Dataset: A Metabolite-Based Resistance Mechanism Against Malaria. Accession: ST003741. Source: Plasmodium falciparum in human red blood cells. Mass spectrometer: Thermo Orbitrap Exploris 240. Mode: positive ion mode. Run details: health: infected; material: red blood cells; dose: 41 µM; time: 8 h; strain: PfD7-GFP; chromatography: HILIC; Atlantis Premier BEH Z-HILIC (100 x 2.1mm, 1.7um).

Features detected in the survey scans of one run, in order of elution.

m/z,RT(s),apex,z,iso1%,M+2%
177.0431,501,1.5e5,-,-,-
179.0402,501,1.5e5,-,-,-
707.0742,501,1.2e5,-,-,-
336.0525,501,9.5e4,-,-,-
721.0533,501,7.0e4,-,-,-
342.0435,501,6.8e4,-,-,-
64.0156,503,5.6e5,-,-,-
80.9476,503,2.5e5,-,-,-
82.9446,504,3.2e5,-,-,-
718.0206,504,2.0e5,-,-,-
716.0237,504,1.6e5,-,-,-
720.0178,504,1.6e5,-,-,-
290.0018,504,1.0e5,-,-,-
722.0147,504,8.2e4,-,-,-
714.0269,504,8.1e4,-,-,-
96.9215,506,9.2e4,-,-,-
432.6927,507,5.7e5,-,-,-
256.8202,507,4.9e5,-,-,-
104.0703,507,4.4e5,-,-,-
254.8232,507,3.9e5,-,-,-
140.9032,507,3.7e5,-,-,-
372.7372,507,3.7e5,-,-,-
200.8588,507,3.6e5,-,-,-
434.6898,507,3.1e5,-,-,-
428.6986,507,2.9e5,-,-,-
488.6542,507,2.6e5,-,-,-
374.7342,507,2.5e5,-,-,-
258.8173,507,2.1e5,-,-,-
318.7727,507,2.0e5,-,-,-
370.7401,507,1.9e5,-,-,-
782.4405,507,1.3e5,-,-,-
767.5744,507,1.3e5,-,-,-
376.7314,507,1.3e5,-,-,-
765.5774,507,1.0e5,-,-,-
772.5299,507,9.8e4,-,-,-
436.6869,507,8.5e4,-,-,-
142.9003,507,7.7e4,-,-,-
87.0438,507,7.0e4,-,-,-
322.8104,508,6.0e5,-,-,-
390.7978,508,5.0e5,-,-,-
450.7533,508,4.1e5,-,-,-
326.8045,508,3.4e5,-,-,-
382.7660,508,3.2e5,-,-,-
394.7918,508,3.1e5,-,-,-
266.8489,508,2.9e5,-,-,-
442.7215,508,2.9e5,-,-,-
194.1147,508,2.7e5,-,-,-
518.7406,508,2.7e5,-,-,-
264.8519,508,2.5e5,-,-,-
452.7503,508,2.4e5,-,-,-
210.8876,508,2.2e5,-,-,-
121.9741,508,2.1e5,-,-,-
384.7632,508,2.1e5,-,-,-
380.7689,508,1.9e5,-,-,-
520.7373,508,1.8e5,-,-,-
500.6801,508,1.8e5,-,-,-
438.7275,508,1.6e5,-,-,-
328.8015,508,1.1e5,-,-,-
331.2084,508,1.0e5,-,-,-
538.7980,509,5.2e5,-,-,-
604.7881,509,5.0e5,-,-,-
460.7820,509,5.0e5,-,-,-
528.7692,509,4.2e5,-,-,-
458.7850,509,4.1e5,-,-,-
404.8206,509,4.1e5,-,-,-
596.7567,509,3.5e5,-,-,-
105.0420,509,3.4e5,-,-,-
526.7721,509,3.2e5,-,-,-
346.8623,509,3.0e5,-,-,-
530.7663,509,2.7e5,-,-,-
336.8333,509,2.6e5,-,-,-
594.7596,509,2.5e5,-,-,-
150.9320,509,2.4e5,-,-,-
462.7790,509,2.3e5,-,-,-
472.8077,509,2.2e5,-,-,-
586.7276,509,2.2e5,-,-,-
664.7440,509,2.0e5,-,-,-
588.7245,509,1.9e5,-,-,-
662.7466,509,1.9e5,-,-,-
598.7533,509,1.6e5,-,-,-
654.7151,509,1.6e5,-,-,-
732.7309,509,1.4e5,-,-,-
540.7944,509,1.3e5,-,-,-
278.8747,509,1.2e5,-,-,-
730.7339,509,1.2e5,-,-,-
666.7408,509,8.2e4,-,-,-
268.8461,509,8.2e4,-,-,-
399.3071,509,7.7e4,-,-,-
606.7852,510,3.7e5,-,-,-
672.7755,510,3.2e5,-,-,-
674.7723,510,2.6e5,-,-,-
414.8493,510,2.0e5,-,-,-
482.8363,510,1.8e5,-,-,-
740.7628,510,1.7e5,-,-,-
742.7599,510,1.7e5,-,-,-
608.7820,510,1.3e5,-,-,-
550.8235,510,1.2e5,-,-,-
810.7470,510,1.2e5,-,-,-
808.7496,510,1.0e5,-,-,-
443.3333,510,9.5e4,-,-,-
676.7694,510,9.0e4,-,-,-
618.8111,510,8.1e4,-,-,-
682.8041,510,4.5e5,1,14,74
750.7913,510,3.6e5,1,14,63
91.9797,510,3.2e5,-,-,-
820.7757,510,1.7e5,-,-,-
818.7788,510,1.6e5,-,-,-
82.0261,510,7.9e4,-,-,-
760.8200,511,5.1e5,1,14,32
828.8072,511,3.2e5,1,17,31
132.0029,511,1.9e5,-,-,-
135.0025,511,1.8e5,-,-,-
270.9772,511,1.2e5,-,-,-
896.7945,511,1.1e5,1,46,32
886.7655,511,1.1e5,-,-,-
888.7622,511,8.2e4,-,-,-
65.0126,511,7.5e4,-,-,-
267.9775,511,7.4e4,-,-,-
770.8487,512,5.1e5,1,14,-
838.8356,512,2.4e5,1,18,-
242.9249,512,2.2e5,-,-,-
306.8940,512,8.3e4,-,-,-
833.8205,512,8.1e4,-,-,-
305.1563,513,1.8e5,-,-,-
349.8912,513,9.6e4,-,-,-
158.9677,513,9.2e4,-,-,-
218.9262,513,7.9e4,-,-,-
867.8149,513,7.2e4,-,-,-
429.3176,513,6.8e4,-,-,-
261.1303,514,5.2e5,1,13,-
349.1825,514,7.2e4,-,-,-
385.2916,514,7.0e4,-,-,-
320.1321,515,1.3e5,-,-,-
417.8785,515,6.7e4,-,-,-
217.1041,516,4.8e5,1,9,-
273.1667,516,1.0e5,-,-,-
299.1822,516,8.0e4,-,-,-
173.0780,517,2.8e5,1,7,-
250.0406,517,1.5e5,-,-,-
139.0475,517,7.1e4,-,-,-
132.1016,518,4.5e5,-,-,-
144.1016,518,3.3e5,1,9,-
215.1248,518,8.6e4,-,-,-
341.2653,518,6.7e4,-,-,-
90.0911,520,1.1e5,-,-,-
378.8994,520,8.6e4,-,-,-
194.1172,521,4.6e5,-,-,-
241.1543,521,1.3e5,-,-,-
446.8867,521,7.3e4,-,-,-
126.0547,521,7.2e4,-,-,-
69.0446,521,7.2e4,-,-,-
116.0703,522,2.3e5,-,-,-
232.8961,522,9.1e4,-,-,-
305.1476,523,4.4e5,1,13,38
261.1440,524,3.1e5,1,12,-
143.1540,524,1.5e5,-,-,-
72.0806,526,3.1e5,-,-,-
117.1384,526,1.3e5,-,-,-
245.1062,528,3.7e5,1,8,5
274.0852,528,1.2e5,1,13,-
187.1073,528,1.1e5,-,-,-
184.1804,529,2.6e5,-,-,-
230.0953,530,3.4e5,1,10,5
118.0860,531,4.8e5,-,-,-
113.1070,531,4.6e5,-,-,-
184.9851,531,3.6e5,-,-,-
88.0754,531,2.6e5,-,-,-
139.1227,532,3.8e5,-,-,-
182.1648,532,2.0e5,-,-,-
100.1118,532,1.9e5,-,-,-
129.1020,532,1.5e5,-,-,-
267.0881,532,8.3e4,-,-,-
184.0899,532,7.3e4,-,-,-
115.1227,533,5.1e5,1,7,-
130.1587,533,3.3e5,1,12,-
102.1275,533,2.6e5,-,-,-
278.1229,533,1.6e5,1,13,-
112.0948,533,1.1e5,-,-,-
145.1696,533,9.4e4,-,-,-
253.1213,533,8.6e4,-,-,-
283.0620,533,7.3e4,-,-,-
176.0291,534,1.6e5,-,-,-
86.0598,535,1.0e5,-,-,-
233.0782,536,7.7e4,-,-,-
136.0478,537,4.0e5,-,-,-
247.1285,537,9.3e4,-,-,-
384.1494,537,1.1e5,1,20,-
132.0715,537,8.7e4,-,-,-
406.1312,538,2.3e5,1,15,-
422.1051,538,1.5e5,-,-,-
176.0403,539,5.1e5,1,7,-
192.0143,539,1.9e5,-,-,-
247.1397,539,1.8e5,1,18,-
152.0218,539,1.8e5,-,-,-
616.1752,539,1.1e5,-,-,-
244.0277,539,8.5e4,-,-,-
400.1592,539,6.7e4,-,-,-
132.0737,540,4.2e5,-,-,-
509.2466,540,2.4e5,1,22,-
172.0304,540,2.3e5,-,-,-
249.1553,540,1.2e5,-,-,-
432.1708,540,1.2e5,-,-,-
569.2478,540,1.1e5,1,27,-
438.1788,541,3.6e5,1,13,-
547.2661,541,2.7e5,1,17,-
264.1428,541,9.2e4,-,-,-
88.0755,542,2.6e5,-,-,-
329.0915,542,1.2e5,-,-,-
323.0834,542,9.6e4,-,-,-
128.0704,542,7.6e4,-,-,-
144.0652,542,7.2e4,-,-,-
136.0478,543,4.9e5,1,5,-
133.0735,543,4.8e5,1,7,-
307.1096,543,3.8e5,-,-,-
94.0618,543,2.6e5,-,-,-
171.0357,543,1.5e5,-,-,-
378.1774,543,1.3e5,-,-,-
162.1122,543,1.2e5,-,-,-
277.1043,543,8.1e4,-,-,-
356.1958,543,6.7e4,-,-,-
132.0802,544,2.4e5,-,-,-
132.0816,544,9.9e4,-,-,-
344.2272,544,7.4e4,-,-,-
134.0185,544,7.2e4,-,-,-
494.8108,545,8.3e4,-,-,-
263.0822,546,6.0e5,1,7,-
247.1083,546,3.7e5,1,10,-
368.2192,546,9.0e4,1,20,-
157.1332,547,1.0e5,-,-,-
166.0859,547,9.0e4,-,-,-
130.1588,548,3.0e5,-,-,-
114.0659,549,4.8e5,-,-,-
115.1227,549,4.7e5,-,-,-
118.0860,550,4.6e5,-,-,-
113.1071,550,4.5e5,-,-,-
180.0030,550,1.2e5,-,-,-
126.0217,552,1.6e5,-,-,-
102.0547,552,1.2e5,-,-,-
256.1751,552,1.1e5,-,-,-
300.2011,552,1.1e5,-,-,-
124.0787,553,3.1e5,-,-,-
74.0600,553,2.2e5,-,-,-
164.0291,553,2.1e5,-,-,-
129.0656,554,4.3e5,1,5,-
217.1179,556,7.9e4,-,-,-
284.2062,558,1.4e5,-,-,-
156.1492,558,1.0e5,-,-,-
115.1227,560,5.0e5,-,-,-
184.1805,560,3.0e5,-,-,-
75.0932,560,7.2e4,-,-,-
114.0659,561,4.4e5,-,-,-
195.1225,561,2.6e5,-,-,-
240.1802,561,1.4e5,-,-,-
265.2019,561,1.3e5,1,14,-
97.0758,561,9.7e4,-,-,-
206.1019,561,8.5e4,-,-,-
209.0951,561,7.7e4,-,-,-
118.0860,562,4.2e5,-,-,-
130.1588,562,3.3e5,-,-,-
305.1477,562,9.9e4,-,-,-
116.1067,562,9.9e4,-,-,-
159.1489,562,6.9e4,-,-,-
226.9511,563,8.9e4,-,-,-
184.9852,564,4.4e5,-,-,-
102.1275,565,2.6e5,-,-,-
182.1648,565,2.1e5,-,-,-
385.1282,565,9.3e4,1,18,-
114.0911,567,1.5e5,-,-,-
103.1228,568,6.7e4,-,-,-
210.1961,569,9.3e4,-,-,-
166.0528,569,9.3e4,-,-,-
375.3211,570,9.8e4,-,-,-
118.0860,571,4.2e5,-,-,-
88.0754,571,2.6e5,-,-,-
247.1081,571,8.6e4,-,-,-
203.2226,572,1.4e5,-,-,-
228.1954,572,8.6e4,-,-,-
299.0431,573,3.1e5,-,-,-
167.1539,573,1.8e5,-,-,-
185.9830,573,1.7e5,-,-,-
327.1293,573,1.5e5,-,-,-
317.0069,573,7.0e4,-,-,-
283.0692,574,5.6e5,1,9,-
83.0601,574,2.6e5,-,-,-
298.1539,574,1.0e5,-,-,-
167.0125,574,9.1e4,-,-,-
125.9860,574,8.6e4,-,-,-
494.8107,574,7.1e4,-,-,-
521.1677,575,4.6e5,1,22,-
537.1415,575,2.2e5,-,-,-
302.1139,575,2.1e5,-,-,-
555.1048,575,1.7e5,-,-,-
552.0969,575,1.1e5,-,-,-
172.1329,575,8.8e4,-,-,-
292.0167,575,7.6e4,-,-,-
184.9851,575,5.4e5,-,-,-
759.2660,575,4.3e5,-,-,-
114.0659,575,4.2e5,-,-,-
166.0529,575,4.0e5,-,-,-
172.0667,575,2.1e5,-,-,-
748.2743,575,1.5e5,-,-,-
262.0865,575,1.1e5,-,-,-
618.2344,576,6.2e5,2,47,-
539.1168,576,4.2e5,-,-,-
760.3593,576,3.6e5,-,-,-
295.0248,576,2.7e5,-,-,-
541.1135,576,2.3e5,-,-,-
538.1173,576,1.5e5,-,-,-
404.1510,577,5.1e5,-,-,-
864.8206,577,3.7e5,2,86,-
81.9209,577,3.7e5,-,-,-
745.7716,577,2.9e5,-,-,-
537.1155,577,2.2e5,-,-,-
285.1615,577,1.3e5,-,-,-
265.1016,578,4.8e5,-,-,-
239.1520,578,2.6e5,-,-,-
759.3385,578,2.0e5,-,-,-
853.3278,579,6.2e5,2,82,-
99.0908,579,4.8e5,-,-,-
521.2407,579,3.1e5,-,-,-
239.1380,579,2.7e5,-,-,-
239.0710,580,3.5e5,-,-,-
243.1050,580,3.2e5,-,-,-
242.1130,581,5.4e5,-,-,-
503.2001,581,4.9e5,-,-,-
846.3409,581,4.4e5,-,-,-
481.1949,581,3.8e5,-,-,-
480.2121,581,3.8e5,-,-,-
119.3016,581,3.7e5,-,-,-
732.3274,581,1.8e5,-,-,-
152.0364,582,4.6e5,-,-,-
543.1127,582,1.4e5,-,-,-
242.0980,583,4.0e5,-,-,-
221.0949,583,3.3e5,-,-,-
292.0168,583,2.6e5,-,-,-
237.0901,583,2.4e5,-,-,-
60.0274,583,2.4e5,-,-,-
79.5899,583,1.6e5,-,-,-
845.8431,584,5.9e5,1,52,-
99.0909,584,5.5e5,-,-,-
734.7788,584,4.3e5,2,67,-
241.0931,584,3.5e5,-,-,-
854.8278,584,3.4e5,-,-,-
186.9806,584,3.2e5,-,-,-
81.9765,584,1.7e5,-,-,-
531.1181,585,4.3e5,-,-,-
99.0896,585,3.0e5,-,-,-
481.2048,586,5.3e5,-,-,-
536.1212,586,3.6e5,-,-,-
761.3628,586,2.1e5,-,-,-
74.0598,586,1.7e5,-,-,-
312.1946,587,5.9e5,-,-,-
864.3188,587,4.2e5,2,71,-
286.1591,587,4.2e5,-,-,-
759.3390,587,1.7e5,-,-,-
501.1910,587,1.6e5,-,-,-
258.1093,588,3.9e5,-,-,-
618.2340,588,3.5e5,2,70,-
247.1282,588,2.5e5,-,-,-
131.1176,588,2.2e5,-,-,-
367.2001,588,7.9e4,-,-,-
521.1674,589,2.9e5,-,-,-
194.1171,589,2.8e5,-,-,-
759.2658,589,2.3e5,-,-,-
537.1415,589,1.8e5,-,-,-
298.1537,589,1.5e5,-,-,-
284.1404,589,1.1e5,-,-,-
263.0914,589,1.1e5,-,-,-
555.1043,589,1.0e5,-,-,-
166.0859,589,7.8e4,-,-,-
130.1587,590,2.9e5,-,-,-
72.0806,590,2.7e5,-,-,-
102.1274,590,2.7e5,-,-,-
64.0156,590,2.6e5,-,-,-
167.1539,590,1.9e5,-,-,-
299.0431,590,1.8e5,-,-,-
279.6856,590,1.7e5,-,-,-
274.0916,590,1.1e5,-,-,-
132.0764,590,9.8e4,-,-,-
112.0948,590,8.9e4,-,-,-
460.2753,590,7.4e4,-,-,-
168.0685,590,6.9e4,-,-,-
88.0754,591,2.6e5,-,-,-
374.3005,591,6.8e4,-,-,-
113.1070,592,5.6e5,-,-,-
115.1227,592,3.9e5,-,-,-
157.1332,592,1.0e5,-,-,-
100.1118,593,1.5e5,-,-,-
406.1311,593,1.1e5,-,-,-
139.1227,594,3.3e5,-,-,-
76.0391,594,3.1e5,-,-,-
129.1020,594,2.1e5,-,-,-
198.1172,594,7.2e4,-,-,-
118.0860,595,5.0e5,-,-,-
194.1171,595,4.6e5,-,-,-
102.1274,595,2.7e5,-,-,-
312.1907,595,1.3e5,1,17,-
210.1961,595,9.2e4,-,-,-
148.0794,596,6.2e5,-,-,-
115.1227,596,4.2e5,-,-,-
